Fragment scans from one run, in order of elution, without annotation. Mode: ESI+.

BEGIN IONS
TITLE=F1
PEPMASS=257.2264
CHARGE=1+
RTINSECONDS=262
55.055 19
63.949 17
69.070 34
81.070 77
83.086 17
93.070 54
95.086 55
97.101 17
105.070 29
107.086 54
109.101 37
119.086 43
121.101 56
123.117 26
131.085 17
133.101 34
135.117 32
137.132 15
145.101 29
147.117 30
149.132 21
159.117 29
161.132 24
173.132 43
175.148 21
187.148 35
201.164 28
257.226 100
END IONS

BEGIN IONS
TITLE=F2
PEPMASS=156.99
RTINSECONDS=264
53.940 3
72.938 4
74.938 31
78.997 5
92.948 11
97.008 11
106.992 26
110.071 3
113.964 3
114.965 3
115.964 100
125.003 37
126.955 6
133.975 22
END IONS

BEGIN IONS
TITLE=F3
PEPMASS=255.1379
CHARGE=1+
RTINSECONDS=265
72.081 20
81.070 5
185.096 100
186.099 6
211.112 11
212.120 3
222.103 18
237.127 27
240.114 6
255.138 32
END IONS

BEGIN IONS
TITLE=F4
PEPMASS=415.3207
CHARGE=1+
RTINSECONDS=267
57.071 10
67.055 8
69.070 11
81.070 64
83.086 10
93.070 6
95.086 95
107.086 9
109.101 38
119.085 7
121.101 10
123.117 41
133.101 11
135.117 9
137.132 100
145.101 7
147.116 9
149.132 9
161.132 12
171.116 10
173.132 11
179.179 6
189.127 8
199.148 7
201.163 10
213.164 8
217.123 8
227.178 6
END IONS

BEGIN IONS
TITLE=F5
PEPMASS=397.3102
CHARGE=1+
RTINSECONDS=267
69.070 6
81.070 15
93.070 9
95.086 28
105.070 11
107.086 14
109.101 18
119.085 17
121.101 29
123.117 11
133.101 19
135.117 24
137.133 9
145.101 5
147.117 63
149.132 13
159.117 7
161.132 100
163.148 14
173.132 7
175.148 9
187.148 8
189.164 15
191.179 20
203.179 15
216.076 6
217.195 9
351.303 5
END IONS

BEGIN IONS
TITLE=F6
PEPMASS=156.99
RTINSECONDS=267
53.940 4
72.938 4
74.938 32
78.997 5
92.948 10
97.008 9
106.992 22
110.071 3
113.964 3
114.965 3
115.964 100
125.003 30
126.955 4
133.975 21
END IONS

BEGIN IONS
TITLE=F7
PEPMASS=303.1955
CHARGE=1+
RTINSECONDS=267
64.057 1
64.060 1
81.070 1
95.086 1
109.101 1
121.101 2
149.060 18
150.063 1
151.039 1
175.075 2
175.112 1
187.112 1
191.107 1
199.112 13
200.115 1
201.127 1
213.127 1
225.127 1
267.174 2
269.153 1
285.185 1
303.195 100
END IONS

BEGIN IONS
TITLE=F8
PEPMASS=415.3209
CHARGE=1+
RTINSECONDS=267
57.070 9
67.055 10
69.070 13
81.070 66
82.074 6
83.086 11
93.070 6
95.086 100
96.089 9
97.102 6
107.086 9
109.101 42
119.086 6
121.101 11
123.117 40
124.120 6
131.085 6
133.101 9
135.117 11
137.132 91
138.136 16
147.117 11
149.132 8
161.132 12
171.117 8
173.132 10
201.164 11
217.122 8
END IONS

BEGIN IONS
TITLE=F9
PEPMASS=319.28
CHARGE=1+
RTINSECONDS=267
170.190 8
226.216 5
300.268 100
301.272 41
319.282 42
END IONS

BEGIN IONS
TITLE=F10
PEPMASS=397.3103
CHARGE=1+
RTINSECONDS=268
69.070 5
81.070 16
83.086 5
93.070 10
95.086 30
105.070 12
107.086 17
109.101 18
119.085 17
121.101 30
123.117 13
133.101 25
135.117 23
137.132 10
147.117 62
148.120 11
149.132 12
159.117 6
161.132 100
162.136 20
163.148 11
173.132 6
175.148 7
187.148 9
189.164 13
191.179 19
203.179 14
217.195 5
END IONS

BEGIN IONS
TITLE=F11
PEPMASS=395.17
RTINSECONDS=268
98.097 100
182.154 17
311.117 51
312.119 4
END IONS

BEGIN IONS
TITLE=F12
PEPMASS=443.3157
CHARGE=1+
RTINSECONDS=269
57.071 10
67.055 8
69.070 10
81.070 62
83.086 11
93.070 4
95.086 91
96.089 4
97.101 5
107.086 6
109.101 41
121.101 8
123.117 41
133.101 4
135.117 9
137.132 100
138.136 5
145.101 4
147.117 6
149.132 8
151.148 4
157.101 6
161.132 6
171.117 4
173.132 7
191.179 5
217.122 14
263.127 7
END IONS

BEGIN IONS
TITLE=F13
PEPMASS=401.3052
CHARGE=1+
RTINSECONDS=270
63.951 28
63.955 39
81.070 40
93.070 9
95.086 78
107.086 32
109.101 51
119.086 33
121.101 38
123.117 34
133.101 25
135.116 40
137.096 19
137.132 45
147.080 17
147.117 19
149.132 22
161.096 73
161.132 22
163.112 31
163.147 17
175.112 51
177.091 9
179.106 100
189.164 10
191.179 28
193.122 10
203.179 21
END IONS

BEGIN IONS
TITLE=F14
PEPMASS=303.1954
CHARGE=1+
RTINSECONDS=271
81.070 1
93.070 1
95.086 1
121.101 2
123.044 1
133.101 1
135.080 1
149.060 17
151.039 2
175.075 2
175.112 1
187.111 1
191.106 1
199.112 12
201.127 1
213.128 1
226.893 1
267.173 3
269.152 1
303.195 100
END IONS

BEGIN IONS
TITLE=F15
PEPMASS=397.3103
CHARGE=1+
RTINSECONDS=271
69.070 12
81.070 21
83.086 9
93.070 11
95.086 32
98.097 11
105.070 13
107.086 20
109.101 29
119.086 15
121.101 32
123.117 14
133.101 24
135.117 30
137.133 5
145.101 5
147.117 63
149.132 15
159.117 8
161.132 100
162.135 5
163.148 12
173.132 5
175.147 5
189.163 16
191.179 28
203.179 14
351.303 9
END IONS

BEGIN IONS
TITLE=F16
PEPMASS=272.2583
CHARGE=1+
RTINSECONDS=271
57.070 15
58.066 34
71.086 10
85.101 4
104.071 56
272.258 100
END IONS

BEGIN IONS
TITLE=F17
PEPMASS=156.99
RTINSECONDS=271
53.940 3
72.938 3
74.938 33
78.998 4
92.949 10
97.008 10
106.992 23
110.072 3
113.964 4
115.964 100
125.003 31
126.956 4
133.975 21
END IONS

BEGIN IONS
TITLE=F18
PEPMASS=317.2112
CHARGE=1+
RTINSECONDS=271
69.070 8
95.086 13
105.070 8
107.086 14
135.080 13
147.117 17
157.101 10
159.117 11
171.117 57
172.120 12
175.112 21
183.117 13
187.112 11
197.133 19
199.112 100
199.148 16
200.115 23
211.148 23
225.127 9
227.142 10
253.195 31
254.198 12
271.205 14
281.190 11
299.200 36
300.204 13
300.268 21
317.210 9
END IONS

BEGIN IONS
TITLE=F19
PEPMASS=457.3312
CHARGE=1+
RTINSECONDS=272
55.055 5
57.071 10
63.965 6
67.055 11
69.070 12
81.070 73
83.086 9
95.086 92
97.101 5
107.086 7
109.101 38
121.101 8
123.117 43
135.117 7
137.132 100
138.136 5
149.132 7
157.101 5
159.117 5
169.101 4
171.116 7
179.179 5
197.132 7
201.127 5
213.127 10
215.143 11
225.163 6
243.173 4
END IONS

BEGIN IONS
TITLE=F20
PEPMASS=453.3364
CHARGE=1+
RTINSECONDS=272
81.070 28
93.070 25
95.086 59
105.070 31
107.086 55
109.101 39
119.086 71
121.101 48
123.117 22
131.085 18
133.101 50
135.117 32
145.101 40
147.117 30
159.117 58
161.132 43
163.148 21
173.132 29
175.148 36
187.148 65
189.164 96
199.148 18
201.164 100
203.180 27
213.163 36
215.180 33
219.174 24
407.330 23
END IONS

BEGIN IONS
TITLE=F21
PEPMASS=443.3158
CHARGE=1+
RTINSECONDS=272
57.071 16
67.055 11
69.070 19
81.070 71
83.086 10
93.070 8
95.086 100
97.102 8
107.086 13
109.101 45
119.086 4
121.101 14
123.117 48
131.085 5
133.101 5
135.117 14
137.132 96
138.136 10
147.117 11
149.133 14
161.132 12
173.132 9
185.133 5
191.180 9
201.164 10
217.122 15
245.154 9
263.128 10
END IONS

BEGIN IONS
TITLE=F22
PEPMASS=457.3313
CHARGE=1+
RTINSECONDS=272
55.055 5
57.071 10
64.002 5
67.055 9
69.070 11
81.070 74
82.074 6
83.086 7
95.086 100
96.089 9
97.102 5
107.086 6
109.101 36
121.101 7
123.117 43
124.120 5
135.117 6
137.132 91
138.136 13
149.132 5
157.101 5
171.117 7
183.117 5
197.132 5
213.127 10
215.143 11
225.164 5
243.174 4
END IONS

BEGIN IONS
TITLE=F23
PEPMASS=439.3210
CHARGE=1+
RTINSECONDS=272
69.070 30
81.070 50
83.086 25
85.065 22
95.086 100
107.086 36
109.101 68
119.086 38
121.101 49
123.117 44
133.101 48
135.117 48
137.132 38
145.101 32
147.117 60
149.132 33
159.117 37
161.132 55
163.148 24
171.117 32
185.132 51
189.127 55
189.163 25
191.179 71
203.143 90
203.179 48
213.127 25
393.315 34
END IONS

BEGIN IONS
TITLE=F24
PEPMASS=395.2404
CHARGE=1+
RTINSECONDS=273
95.086 3
98.097 100
109.101 4
159.117 3
182.154 18
195.099 14
221.114 4
311.117 52
312.120 4
335.218 15
395.240 33
END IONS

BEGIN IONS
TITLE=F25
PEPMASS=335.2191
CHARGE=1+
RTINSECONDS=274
86.915 6
107.086 6
121.101 6
332.347 7
335.219 100
END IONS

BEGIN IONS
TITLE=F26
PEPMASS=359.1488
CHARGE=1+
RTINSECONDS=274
71.086 25
99.081 7
105.070 6
107.086 4
107.975 3
109.102 5
112.044 3
147.117 14
159.080 7
161.096 13
187.075 13
189.092 7
190.063 14
205.086 19
215.070 7
217.086 18
233.081 64
243.065 45
245.157 3
259.169 100
260.172 5
261.076 29
287.163 41
315.159 4
328.058 3
344.056 6
347.203 3
359.148 67
END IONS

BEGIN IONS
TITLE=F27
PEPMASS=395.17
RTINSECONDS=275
98.097 100
182.154 15
311.117 54
312.120 4
395.174 4
END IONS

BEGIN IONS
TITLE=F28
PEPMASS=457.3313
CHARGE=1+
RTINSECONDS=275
57.071 7
67.055 8
69.071 12
81.070 70
83.086 8
93.070 7
95.086 100
107.086 10
109.101 39
119.086 5
121.101 8
123.117 42
133.101 5
135.117 6
137.132 93
138.136 5
149.133 8
157.101 5
159.117 5
171.117 8
173.132 5
183.117 5
189.164 5
197.133 7
201.127 6
213.127 12
215.144 11
225.164 8
END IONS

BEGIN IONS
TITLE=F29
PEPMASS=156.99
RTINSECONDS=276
72.938 3
74.938 35
78.997 5
92.948 11
97.008 11
106.992 25
110.071 4
115.964 100
125.003 32
126.955 5
133.975 19
END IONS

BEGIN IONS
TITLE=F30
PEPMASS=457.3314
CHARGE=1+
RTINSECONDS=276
57.070 8
67.055 12
69.070 18
81.070 74
82.074 4
83.086 4
93.070 5
95.086 100
96.089 9
107.086 13
109.101 44
121.101 13
123.117 38
124.120 5
131.085 4
133.101 5
135.117 11
137.132 82
138.135 18
149.132 8
159.116 4
171.116 10
173.132 5
187.148 4
213.127 13
213.164 4
215.143 12
243.174 4
END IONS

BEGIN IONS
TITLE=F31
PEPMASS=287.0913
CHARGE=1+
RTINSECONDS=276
201.054 2
257.044 27
258.047 2
272.067 50
273.071 4
287.091 100
END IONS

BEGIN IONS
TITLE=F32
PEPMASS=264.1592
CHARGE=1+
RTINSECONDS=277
57.071 16
81.034 4
93.034 4
95.049 22
111.044 10
123.044 100
149.023 21
166.050 99
167.053 4
264.159 15
END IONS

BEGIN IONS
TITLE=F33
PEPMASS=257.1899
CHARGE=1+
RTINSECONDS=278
55.055 13
57.070 9
69.070 24
83.086 19
97.101 15
121.065 33
123.117 7
135.080 6
147.080 30
149.096 6
159.080 29
161.096 60
173.096 100
174.100 3
175.111 20
187.112 45
201.127 31
215.143 7
233.899 3
234.952 4
257.190 19
END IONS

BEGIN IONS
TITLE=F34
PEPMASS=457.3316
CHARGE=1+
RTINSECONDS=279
67.055 7
69.070 9
81.070 62
83.086 9
85.065 21
93.070 8
95.086 100
107.086 26
109.101 45
119.085 22
121.101 43
123.117 39
133.101 19
135.116 33
137.132 79
145.101 20
147.117 20
149.132 19
161.133 18
171.116 7
173.132 9
177.127 7
185.132 7
187.149 9
189.164 17
191.180 18
203.143 8
225.164 7
END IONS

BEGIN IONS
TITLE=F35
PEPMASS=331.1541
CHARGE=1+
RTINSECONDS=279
71.086 13
99.081 7
159.080 12
161.096 5
187.075 3
188.083 4
189.091 11
205.086 20
215.070 20
233.080 28
259.169 100
260.172 5
285.148 6
287.163 6
303.158 5
331.153 41
END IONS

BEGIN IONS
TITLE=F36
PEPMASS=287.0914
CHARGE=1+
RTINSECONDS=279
119.085 4
257.044 98
258.048 7
272.068 66
273.071 5
287.091 100
END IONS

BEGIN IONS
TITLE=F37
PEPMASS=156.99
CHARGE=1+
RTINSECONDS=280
74.938 30
78.997 4
92.948 10
97.008 10
106.992 23
110.071 4
113.964 3
115.964 100
125.003 30
126.955 4
133.974 21
END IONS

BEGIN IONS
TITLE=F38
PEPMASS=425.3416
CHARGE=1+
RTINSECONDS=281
69.070 42
81.070 59
83.086 24
93.070 24
95.086 100
105.070 20
107.086 40
109.101 70
119.086 32
121.101 48
123.117 55
131.086 20
133.101 60
135.117 40
137.133 44
145.101 23
147.117 49
149.132 34
159.117 32
161.132 57
171.117 27
173.133 29
187.148 20
189.164 21
191.179 18
199.148 21
227.179 46
351.304 27
END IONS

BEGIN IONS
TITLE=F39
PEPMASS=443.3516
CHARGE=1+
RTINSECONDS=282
69.070 13
81.070 65
83.086 14
95.086 100
97.101 10
107.086 18
109.101 51
119.086 10
121.101 21
123.117 60
133.101 13
135.117 22
137.132 95
147.117 10
149.133 13
159.116 13
161.132 19
163.148 10
173.132 13
175.148 14
187.148 12
189.163 11
199.148 26
201.164 33
229.195 11
245.153 24
255.211 10
379.335 12
END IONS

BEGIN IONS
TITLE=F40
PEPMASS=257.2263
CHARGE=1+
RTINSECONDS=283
55.055 4
67.055 9
69.070 8
79.055 4
81.070 100
91.055 5
93.070 49
95.086 14
97.101 4
105.070 15
107.086 20
109.101 10
119.086 16
121.101 12
123.117 5
131.085 7
133.101 9
135.117 7
145.101 8
147.117 8
149.133 5
159.117 6
161.132 24
173.132 19
177.164 4
187.148 11
201.163 7
257.226 21
END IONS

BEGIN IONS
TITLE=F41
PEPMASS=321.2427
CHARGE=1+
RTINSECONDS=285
81.070 12
95.086 12
107.086 18
109.102 22
119.086 16
121.101 15
123.117 31
133.101 14
135.117 22
145.101 7
147.117 7
149.096 59
159.117 12
161.133 14
163.112 12
165.091 19
175.112 7
189.127 34
201.128 6
203.143 16
213.164 12
215.143 13
229.159 24
241.195 28
257.226 19
285.221 63
303.232 100
304.236 6
END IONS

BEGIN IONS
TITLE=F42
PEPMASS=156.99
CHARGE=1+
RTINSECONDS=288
74.938 32
78.998 4
92.948 11
97.008 9
106.992 22
115.964 100
125.003 28
126.956 4
133.975 21
END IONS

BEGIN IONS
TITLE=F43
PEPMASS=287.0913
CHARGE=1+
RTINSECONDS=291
64.016 3
226.062 15
254.057 48
255.061 4
257.044 4
272.068 68
273.071 6
287.091 100
END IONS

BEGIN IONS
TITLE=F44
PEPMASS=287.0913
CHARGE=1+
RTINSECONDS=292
226.062 21
227.065 4
254.057 55
255.060 15
257.044 6
272.068 78
273.071 25
287.091 100
END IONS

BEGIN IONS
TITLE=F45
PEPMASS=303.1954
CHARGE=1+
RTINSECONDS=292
69.071 40
93.070 32
95.086 63
105.070 41
107.086 62
109.101 53
119.086 68
121.101 53
131.086 33
133.101 34
135.081 41
135.116 33
145.101 45
147.116 38
149.096 36
159.117 56
161.096 34
161.132 60
163.111 37
171.116 33
173.132 49
187.112 39
189.127 100
215.179 53
243.174 41
257.189 35
259.205 49
285.185 56
END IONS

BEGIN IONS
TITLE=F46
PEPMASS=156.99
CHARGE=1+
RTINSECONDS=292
74.938 31
78.998 4
92.949 11
97.008 9
106.992 20
115.964 100
125.003 25
133.975 19
END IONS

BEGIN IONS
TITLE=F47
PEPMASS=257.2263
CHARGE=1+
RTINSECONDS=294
63.967 4
67.055 5
69.070 4
81.070 22
93.070 8
95.086 35
105.070 13
107.086 14
109.101 28
111.117 3
119.086 10
121.101 14
123.117 10
133.101 11
135.117 28
145.101 4
147.117 22
149.132 24
159.117 5
161.132 27
163.148 11
173.132 4
175.148 44
187.148 12
201.164 44
202.167 3
215.179 4
257.226 100
END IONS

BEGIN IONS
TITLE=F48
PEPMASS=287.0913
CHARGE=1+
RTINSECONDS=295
226.062 14
254.057 48
255.060 4
257.045 4
258.229 5
269.081 11
272.068 64
273.071 4
287.091 100
END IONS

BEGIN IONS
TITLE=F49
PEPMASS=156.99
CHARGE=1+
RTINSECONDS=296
74.938 31
78.997 3
92.948 10
97.008 8
106.992 17
115.964 100
125.002 23
133.975 19
END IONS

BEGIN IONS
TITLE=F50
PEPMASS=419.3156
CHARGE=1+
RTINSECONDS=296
63.928 18
81.070 26
93.070 22
95.086 50
107.086 35
109.101 30
119.085 45
121.101 49
123.117 21
133.101 48
135.117 44
145.101 25
147.116 36
149.132 21
159.117 29
161.132 33
163.148 20
173.132 23
175.148 24
177.163 16
187.148 30
189.163 100
201.164 32
207.138 19
207.174 50
215.179 28
229.194 20
383.294 42
END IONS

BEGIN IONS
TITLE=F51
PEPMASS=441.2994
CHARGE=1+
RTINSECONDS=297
55.055 11
69.070 17
81.070 32
83.086 14
93.070 19
95.086 71
105.070 18
107.086 53
109.101 52
119.086 35
121.101 62
123.117 25
133.101 38
135.117 38
137.132 18
145.101 24
147.117 64
149.132 33
159.116 14
161.132 61
163.148 18
173.133 12
175.149 13
177.164 25
187.148 13
189.164 54
203.179 33
441.297 100
END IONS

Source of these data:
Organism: Euphorbiaceae
MS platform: Q-Exactive Plus
Preparation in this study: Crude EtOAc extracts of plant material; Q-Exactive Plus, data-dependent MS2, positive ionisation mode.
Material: plant crude extract
Setting: New Caledonia
Method: Q-Exactive Plus, ddMS2, positive mode
Extract: ethyl acetate
Study: New Caledonian Euphorbiaceae part1
Accession: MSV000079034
